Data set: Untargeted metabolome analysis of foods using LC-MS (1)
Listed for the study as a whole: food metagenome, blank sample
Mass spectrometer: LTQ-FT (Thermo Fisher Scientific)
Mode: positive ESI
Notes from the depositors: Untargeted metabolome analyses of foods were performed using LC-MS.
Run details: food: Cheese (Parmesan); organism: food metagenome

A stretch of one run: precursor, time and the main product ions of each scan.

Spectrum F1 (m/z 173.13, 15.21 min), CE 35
strong (>30%): 99.9892 126.9621 150.0358 155.0795 156.0386
medium (5-30%): 69.8991 115.9020

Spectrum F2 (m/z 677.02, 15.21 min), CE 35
strong (>30%): 489.3912 509.1893 527.6365 529.9402 559.0986 605.1799 619.2521
medium (5-30%): 207.9041 440.8922 610.1937

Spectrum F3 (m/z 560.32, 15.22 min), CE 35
strong (>30%): 340.1802 460.2819 471.3942 489.3237 514.1428 543.3585
medium (5-30%): 207.8884 250.2321 268.2466 281.2447 358.4091 389.9421 426.4279 428.9131 430.1132 431.1904 442.1951 443.2395 444.3713 445.5248 491.9245 503.0001 513.0233 515.2288 523.8526 530.9260 542.0550
weak (<5%): 386.1151

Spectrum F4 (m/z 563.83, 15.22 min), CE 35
strong (>30%): 366.8278 405.9947 444.9366 446.4746 448.1729 473.4350 496.2075 503.5083 519.7586 528.1064
medium (5-30%): 414.0197 474.3949 478.0985 518.2955

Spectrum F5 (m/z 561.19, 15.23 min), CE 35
strong (>30%): 340.2269 460.3231 543.3288
medium (5-30%): 244.0774 250.2064 329.2241 390.3472 412.1301 415.2373 416.3250 430.2609 432.1054 432.9467 441.2249 444.9226 446.0131 471.0666 489.2421 496.3441 544.5961
weak (<5%): 268.9762 429.3222 523.0866 538.0594

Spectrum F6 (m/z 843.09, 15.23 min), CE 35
strong (>30%): 338.2503 441.9943 684.2878 693.4202 694.5087 696.9481 711.1743 714.0696 725.4547 726.9721 730.6353 777.8669 784.2272 805.0236 806.9477 824.7216
medium (5-30%): 406.3923 462.1928 498.8102 524.1064 532.0118 558.8372 611.2183 709.4206 768.3726 782.4043 785.2131

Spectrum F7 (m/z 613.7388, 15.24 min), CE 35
strong (>30%): 432.1345 460.3006 468.4923 482.2539 482.8995 494.8114 496.3080 498.5776 524.2167 556.0770 568.0094 582.6060
medium (5-30%): 337.2199 351.2062 399.4014 441.3506 463.9106 465.0709 497.2548 539.2438 545.2450 554.6419 569.2311 575.1194 577.1238 578.2878 579.3914 594.7917

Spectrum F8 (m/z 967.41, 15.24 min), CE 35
strong (>30%): 777.3375 836.3359 871.3369

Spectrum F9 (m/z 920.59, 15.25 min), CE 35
strong (>30%): 596.4094 710.4837 722.3035 770.4493 771.0715 791.2126 802.2075 804.4579 838.9390 893.5912 894.3160
medium (5-30%): 805.5040 827.5162

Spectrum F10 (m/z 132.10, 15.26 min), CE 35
strong (>30%): 85.9081

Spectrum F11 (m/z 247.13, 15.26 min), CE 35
strong (>30%): 117.9267 230.1622
medium (5-30%): 71.8957 184.0641 229.0452
weak (<5%): 113.9869 115.8961 135.0628 147.9883 175.0943 187.1352 201.0444 205.9635 211.1334

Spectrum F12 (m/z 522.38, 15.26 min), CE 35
strong (>30%): 373.1167 376.1344 391.2043 392.1818 404.2994 404.9242 407.1959 464.0981
medium (5-30%): 257.8297 293.0978 294.2664 301.2922 350.7814 368.2410 374.0150 375.2463 390.3018 403.2159 432.2390 433.4239 447.4030 450.3378 460.1827 462.8589 476.4253 478.3757 486.0573 504.3173
